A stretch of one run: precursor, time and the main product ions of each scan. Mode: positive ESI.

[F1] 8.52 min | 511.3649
strong (>30%): 332.2339 511.3619
medium (5-30%): 158.9730 179.0683 184.0777 240.9197 247.0968 264.2112 267.1729 268.2312 274.0645 311.1956 313.2070 325.0994 331.2247 335.1772 342.6624 353.1900 386.7690 391.7715 394.8659 404.8026 405.7722 418.8611 421.8439 422.8214 443.1786 446.3264 460.2666 463.8130 464.3703 476.2000 478.3304 480.3435 508.6064 509.3652

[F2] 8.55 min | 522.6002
strong (>30%): 522.5996
medium (5-30%): 125.9039 181.0284 184.0750 185.0754 218.9383 263.1576 295.1493 295.2006 304.1892 305.7184 318.2568 322.8712 323.1502 330.2040 339.2814 350.3824 380.8465 380.8892 385.2284 390.8188 408.8207 419.2482 426.2043 451.3058 452.2534 457.1975 476.3260 477.2603 481.2293 519.4354 520.3021 520.7471
weak (<5%): 357.2184 371.2408 394.4705

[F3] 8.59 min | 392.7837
strong (>30%): 163.0184 174.1358 184.0816 235.1350 252.1403 264.2726 275.1726 279.2326 295.1975 296.0560 321.1998 331.2200 339.2234 349.2625 362.2539 362.3524 362.7567 363.2470 371.2332 371.2677 371.7647 372.7878 380.2702 382.2693
medium (5-30%): 149.0248 167.0451 181.0257 240.0341 240.9166 303.1922 309.1591 347.1791 362.1592 377.6993 389.2303 389.7847

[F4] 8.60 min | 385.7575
strong (>30%): 257.7265 268.1497 293.1818 294.1857 311.1953 313.2087 329.2064 331.2214
medium (5-30%): 109.1004 135.0781 146.9803 166.0614 181.0418 181.1570 191.1459 225.0555 226.1526 242.0578 269.1936 273.1295 276.1771 278.8992 295.1975 312.2014 313.2739 314.2046 315.2390 323.8769 329.1633 332.2226 339.2191 350.2451 356.6507 360.8839 372.7832 383.3362

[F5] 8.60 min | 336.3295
strong (>30%): 91.0547 97.1037 109.0999 111.1177 119.0847 121.1003 123.0838 133.0985 135.1151 137.1353 138.0995 141.1259 145.1019 147.1178 149.1306 175.1379 210.9699 245.2264 270.9073 277.2862 330.9241
medium (5-30%): 105.0762 209.9421

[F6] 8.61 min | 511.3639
strong (>30%): 184.0723 222.9169 365.9869 371.2753 371.7702 450.2621 465.6750 511.3621
medium (5-30%): 194.9368 221.1347 224.9003 226.9464 237.1075 312.8795 330.8843 336.7969 339.1788 342.3162 367.1987 384.8574 390.8502 398.8901 409.1870 422.3550 424.0664 428.8626 450.1735 465.3529 472.4940 476.3129 478.3087 479.3408 492.5370 494.2479 495.0003 509.3877

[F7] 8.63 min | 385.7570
strong (>30%): 163.0188 225.1003 227.0963 240.1018 258.1292 260.1251 276.1540 281.2473 282.3163 282.9152 293.1858 294.1907 295.1962 303.1869 304.3628 311.1923 312.1911 313.2116 314.2151 315.2085 331.2269 363.2735 372.2820
medium (5-30%): 147.1154 166.0665 194.9063 237.2209 237.9786 247.9485 293.0945 296.2101 298.2139 310.2168 322.2118 333.2016 340.2352

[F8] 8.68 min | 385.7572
strong (>30%): 123.1213 125.0047 162.9523 163.0184 201.1685 258.1356 294.1927 305.2175 311.1937 312.1971 313.1980 329.1970 331.2224 340.2292 340.2573
medium (5-30%): 104.1033 184.0750 219.1739 219.2122 239.0913 255.1578 273.0966 293.1835 298.0764 314.2151 315.0695 317.2068 322.2386 334.2014 338.3436 357.2260 359.2525 363.2697 370.3326 373.7798 384.2057

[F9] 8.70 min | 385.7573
strong (>30%): 162.9498 177.1135 178.0524 181.0257 199.1496 203.1464 205.1967 237.1106 254.1605 267.1664 285.2667 293.1831 295.0467 295.1977 303.1809 311.0727 311.1875 313.1542 313.2018 315.1896 329.2007 330.2131 331.2177 332.2106 348.3185 366.3868 372.2911 372.7839 373.7914 383.2817 383.4453
medium (5-30%): 198.0586 206.1586 255.1214 280.9136 335.2209

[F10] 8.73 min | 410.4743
strong (>30%): 339.2155 410.4759
medium (5-30%): 104.1054 109.1045 121.0959 124.9967 140.9628 142.9999 146.9834 148.0317 151.0373 152.0148 162.9447 164.0109 180.9561 186.2252 205.1996 216.9668 222.0205 240.0339 264.2656 276.2102 301.3392 303.0968 311.1888 321.2154 324.8554 332.8602 334.8639 341.2308 362.2708 362.7502 371.2753 386.4090 392.2364 407.9279

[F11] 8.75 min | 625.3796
strong (>30%): 264.2711 265.2713 405.2672 444.8645 466.1518 502.5028 520.5146 616.3704 616.8696 622.0430
medium (5-30%): 129.9942 187.0789 204.1006 226.9434 226.9674 264.9330 269.2752 283.1429 288.9356 289.1284 294.9544 323.2111 337.1988 340.8816 347.2644 348.0993 352.9021 368.1566 370.8843 439.3158 440.8522 480.3217 504.5168 520.4610 605.3460 623.4200

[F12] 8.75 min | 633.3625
strong (>30%): 150.1288 163.1150 169.0782 204.0892 226.9527 262.2512 279.0321 280.2635 294.9397 321.2105 342.9166 362.9247 365.0091 366.1428 368.1489 405.2792 425.2106 430.9361 444.8645 448.8148 492.1043 542.2880 569.3163 570.8369 582.2194 585.2679 599.8986 614.6113 622.3819 631.2810 631.4922 633.3660
medium (5-30%): 138.0574 314.7128 366.3145 394.2571

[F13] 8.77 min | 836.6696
strong (>30%): 184.0749 208.0030 231.0211 362.9373 439.9960 440.8731 466.8869 523.5894 625.8324 631.5692 669.5262 690.6807 709.4937 754.5295 769.6061 776.6112 776.6191 810.6315 833.6734 836.6697
medium (5-30%): 148.9873 160.0237 226.9508 239.2422 432.9153 492.4713 494.4912 549.7846 577.4988 635.8898 707.8209 732.2036 755.5507 764.5333 766.5636 832.5880

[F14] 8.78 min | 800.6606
strong (>30%): 184.0757
medium (5-30%): 125.0056 158.9680 185.0749 195.0063 208.0059 233.9433 336.9211 349.2068 361.2659 363.1749 397.1788 441.2534 498.2246 525.8461 530.9377 539.2474 570.4280 581.8353 590.5760 618.5350 619.5154 725.4875 725.5714 728.5032 729.5350 739.5568 739.5946 740.4825 743.5998 754.5237 761.6442 776.6959 782.5974 796.6027 798.5164

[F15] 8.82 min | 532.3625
strong (>30%): 392.7884 532.3652
medium (5-30%): 109.1045 135.0087 140.1488 162.9473 211.1087 226.9614 243.1334 256.9635 280.8969 282.0990 311.1828 328.9359 330.9167 347.9248 352.9395 371.2676 380.4000 380.7960 395.2733 419.8800 443.5055 455.1912 465.2242 471.2187 478.3391 480.5136 488.9131 490.0667 490.1505 510.3584 521.6058 529.4076 530.2593 530.4105

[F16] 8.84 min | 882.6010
strong (>30%): 184.0739 283.0207 788.3424
medium (5-30%): 141.0574 286.9937 291.1659 294.9442 416.8839 455.1827 465.2285 498.9134 526.8369 540.8754 556.5342 557.4924 577.2072 605.5419 619.4709 625.4989 684.8038 695.4680 710.5186 742.5925 743.5593 743.6083 754.5372 755.5245 759.5256 781.5733 811.6007 813.5295 820.6349 868.4493 879.6938 879.9473 880.7015

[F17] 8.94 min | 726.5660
strong (>30%): 184.0775 542.4937 666.4927 667.4894
medium (5-30%): 104.1033 105.0660 119.0829 146.9816 164.9911 173.1315 186.0840 200.9554 205.1568 240.9166 242.1631 255.2341 307.2968 315.2532 325.9001 330.2909 362.2880 364.2687 365.0966 391.8621 410.9038 413.2105 439.3033 472.2691 523.4763 543.5040 545.4608 587.3989 656.4540 668.4991 669.4547 724.5872

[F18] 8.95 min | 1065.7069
strong (>30%): 204.0887 366.1435 520.5126 521.5152
medium (5-30%): 168.0697 186.0840 205.0957 248.2337 264.2791 330.1281 367.1544 502.5019 503.4981 505.5097 522.4880 538.5220 539.5308 682.5703 683.5284 683.5743 684.5735 685.5696 696.5300 700.6119 703.6019 728.5165 755.5286 786.4604 794.6470 813.2968 844.6030 862.6002 882.5645 927.6464 984.1633 1047.7152

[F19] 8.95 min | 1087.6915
strong (>30%): 104.1115 474.9544 640.3541 756.5667 870.7852 924.2611 954.2322 990.0847 1032.1023 1032.7545 1071.6157 1087.6818
medium (5-30%): 134.0139 135.9701 464.8851 513.2354 668.5070 746.9249 754.5625 769.6457 770.5956 788.5212 795.6010 810.5748 818.5667 822.5630 835.7206 841.4723 848.5477 850.5431 889.4897 893.0724 936.1946 961.2474 1023.5526 1037.6146

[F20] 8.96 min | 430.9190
strong (>30%): 104.1074 153.0545 158.9645 300.8903
medium (5-30%): 125.0056 146.1153 160.9692 162.9473 252.7221 261.1533 277.1537 283.1730 283.2769 311.1991 311.2951 327.2272 329.2103 337.2097 367.2445 393.6764 428.2117 429.2991 429.3291

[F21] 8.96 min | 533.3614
strong (>30%): 126.0550 138.0553 144.0659 168.0693 186.0757 204.0858 264.2691 329.2464 521.5248
medium (5-30%): 127.0409 149.1355 158.9680 178.8846 182.0823 188.0793 252.2699 265.2658 270.9893 288.9390 336.9394 378.8838 392.7845 420.9206 427.7547 450.8324 465.2258 465.4302 474.8416 493.1689 496.1744 502.5078 503.5017 504.5168 520.5193 530.4655 531.3873

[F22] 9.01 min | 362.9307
strong (>30%): 127.1486 158.9647 228.9175 263.0349 264.2694 278.9065 300.8316 300.8868 327.2272
medium (5-30%): 162.0542 209.0807 226.9584

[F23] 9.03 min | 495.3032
strong (>30%): 158.9640 495.3072
medium (5-30%): 90.9769 128.9502 184.0733 192.9358 197.0851 211.0971 212.2408 215.0742 219.9407 220.9394 226.9524 259.1086 264.2661 266.9193 288.9187 295.0125 301.8888 308.9212 315.1860 327.0184 335.8553 357.1507 381.3088 402.8429 403.8222 434.8471 484.0188
weak (<5%): 452.6513

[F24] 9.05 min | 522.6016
strong (>30%): 522.6000
medium (5-30%): 264.2726 416.8149 451.3904 478.3174
weak (<5%): 158.9605 193.0823 203.9045 268.2019 270.3148 337.2828 339.3181 362.8640 391.2871 393.0804 409.3158 409.3440 412.8465 452.3837 453.3926 483.3535 519.2404

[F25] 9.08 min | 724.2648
strong (>30%): 184.0746 683.2371 684.2423 685.2372
medium (5-30%): 121.1024 171.1098 185.0811 203.1748 226.9585 269.2411 361.2761 362.2693 364.2690 365.2691 451.2974 504.3414 583.5140 666.4875 667.4893 686.2384
weak (<5%): 125.0011 125.1280 158.9630 164.0160 279.2665 297.2695 643.3047 683.3672 684.8638

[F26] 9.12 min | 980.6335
strong (>30%): 643.2996 644.3020
medium (5-30%): 360.3237 645.3060

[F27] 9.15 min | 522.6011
strong (>30%): 522.6004
medium (5-30%): 184.0769 270.3161 293.1014 300.9041
weak (<5%): 186.0894 270.2755 284.2894 297.1940 315.0553 322.8712 326.2847 335.1407 340.8890 349.2179 453.3375 460.4843 460.9329 461.7237 481.2956 518.8051 519.1996 519.3583 520.8243

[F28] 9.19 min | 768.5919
strong (>30%): 184.0740
medium (5-30%): 146.9836 158.9630 164.0083 183.0934 185.0872 195.0035 226.9535 287.1994 289.2909 294.9328 307.3142 360.2793 360.3322 361.2924 387.2858 487.3697 564.5823 575.4442 585.5358 586.5708 623.7381 626.5090 631.5110 709.5182 710.5291 723.4779 723.5128 725.5090 729.4888 766.4798 766.5453 768.5887
weak (<5%): 590.8179 754.5317 764.5690

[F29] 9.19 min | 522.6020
strong (>30%): 522.6000
medium (5-30%): 120.0796 149.1306 188.0738 225.2228 249.9141 253.0702 270.3181 287.0409 466.3237 478.3261 520.3248
weak (<5%): 195.0980 277.1802 332.1961 417.3636 451.3650 465.9886 479.2798 519.8392 520.5798

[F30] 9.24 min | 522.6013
strong (>30%): 522.6008
medium (5-30%): 184.0696 519.1814
weak (<5%): 109.0983 207.0683 234.9245 235.1655 252.9689 260.2086 271.3170 322.8820 335.1043 343.8829 369.2380 371.1795 389.3290 417.2660 465.5204 479.3365 516.9256 517.1971 518.2205 519.0862 519.2631

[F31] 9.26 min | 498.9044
strong (>30%): 158.9651 226.9502
medium (5-30%): 99.0451 197.0739 199.9959 211.1260 223.1577 228.0300 285.1020 305.1341 322.8690 331.2609 344.8357 351.1769 361.2130 362.8564 390.9092 496.8309

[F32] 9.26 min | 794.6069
strong (>30%): 184.0740 794.6143
medium (5-30%): 146.9875 158.9630 185.0835 195.0059 354.2980 459.2616 480.2955 526.3208 554.3719 575.5253 589.5652 605.5698 606.5668 611.5504 614.4460 615.4701 616.5815 643.5258 647.7483 650.3036 666.4915 683.7418 703.4805 721.4601 728.5430 733.5032 733.5481 735.5279 735.6381 736.5560 737.5412 780.5573 781.5358 790.6407

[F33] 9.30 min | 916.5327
strong (>30%): 780.5523 781.5594
medium (5-30%): 171.1704 198.0950 259.2336 271.1072 498.9134 514.8824 522.6108 523.5803 527.3943 566.9018 580.2857 597.4882 598.5004 599.4893 624.5187 670.8452 715.8547 721.4818 754.5266 775.2877 778.5506 779.5272 780.4879 780.6500 782.5482 782.5942 783.5690 784.5695 801.7034 844.6108 845.6515 846.6703 848.5411 857.5165

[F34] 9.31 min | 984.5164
strong (>30%): 780.5521 781.5530 848.5448
medium (5-30%): 150.1239 226.9494 370.3670 430.9383 434.8969 487.9630 494.8454 523.2206 523.6031 661.5886 686.7582 706.8523 715.8707 721.5262 739.5297 755.5543 756.5831 768.5916 780.4220 782.5556 783.5497 783.5887 784.6085 785.5900 802.8138 836.6644 838.5767 846.6414 858.7233 870.7734 876.6856 914.6660 916.8642

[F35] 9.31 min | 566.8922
strong (>30%): 158.9678 226.9541
medium (5-30%): 104.1040 109.1024 159.9683 192.1101 226.9974 278.1884 289.2165 294.9578 296.0321 298.9085 312.3235 322.8753 343.2336 366.9127 369.8693 431.3515 433.3005 441.2284 509.3068 521.8058 564.6532

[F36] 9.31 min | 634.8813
strong (>30%): 226.9549
medium (5-30%): 130.0804 137.0537 158.9657 200.9493 228.9626 281.9553 340.9037 347.3052 358.3817 362.9360 390.8620 397.4049 415.3169 418.8774 419.3623 430.9135 433.8849 439.3909 440.3905 448.8064 466.1819 478.3566 484.3034 495.4388 496.4582 502.8820 534.6082 574.8905 581.2593 631.4161 632.4917 632.6018 632.7120
weak (<5%): 224.8138 229.9002

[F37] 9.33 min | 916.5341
strong (>30%): 780.5512 781.5580 782.5668
medium (5-30%): 158.9641 226.9479 362.9512 399.2162 430.9093 441.3014 522.5868 522.6199 524.3229 539.3398 540.8846 579.9166 597.5125 598.5248 613.5558 619.2629 638.8190 643.2128 654.7826 657.8008 670.8298 710.7202 721.4995 722.4858 765.8463 806.8168 818.7432 819.7914 844.5522 846.6530 848.5232 848.6605 853.5930

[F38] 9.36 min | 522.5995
strong (>30%): 522.5981
medium (5-30%): 113.0414 150.1312 174.0938 206.0700 221.1169 224.0952 252.9721 263.1544 284.6855 289.2097 326.2954 327.3028 328.3081 355.1976 379.3139 393.1277 416.3599 417.3717 433.3337 445.1835 464.3103 516.4732 519.3129 519.9708
weak (<5%): 120.0818 256.0996 291.1964 417.8557 504.5794

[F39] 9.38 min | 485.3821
strong (>30%): 268.3029 326.2885
medium (5-30%): 102.0384 111.1198 140.1073 158.9605 172.0794 173.0843 190.0903 201.0810 218.0838 227.1863 266.2893 267.1241 269.3009 283.2501 300.2933 309.2585 310.2728 311.2798 327.2975 328.2839 336.3478 336.3770 337.3633 382.3720 383.3711 405.3153 412.3831 439.3752 467.4074 468.3674 469.3585 482.5293 483.5329 485.3834

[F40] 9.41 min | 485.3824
strong (>30%): 172.0807 268.3022 326.2922
medium (5-30%): 116.0553 130.0282 132.1107 140.1090 142.9499 147.1178 173.0843 216.0736 217.0430 219.0914 233.0978 262.9220 272.9191 283.2534 284.2390 309.2670 310.2694 311.2744 312.2778 322.8641 327.2940 328.2908 336.3661 338.2228 340.3564 362.8564 382.3693 383.3674 440.3760 441.2869 443.3127 469.3628 483.3622

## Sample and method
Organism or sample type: Homo sapiens
Instrument: maXis
Study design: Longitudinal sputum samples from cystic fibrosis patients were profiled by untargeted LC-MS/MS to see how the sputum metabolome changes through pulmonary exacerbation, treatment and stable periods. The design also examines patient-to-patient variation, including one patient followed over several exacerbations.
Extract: ethyl acetate then methanol
Method: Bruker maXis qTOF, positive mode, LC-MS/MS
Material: sputum
Clinical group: cystic fibrosis
Dataset: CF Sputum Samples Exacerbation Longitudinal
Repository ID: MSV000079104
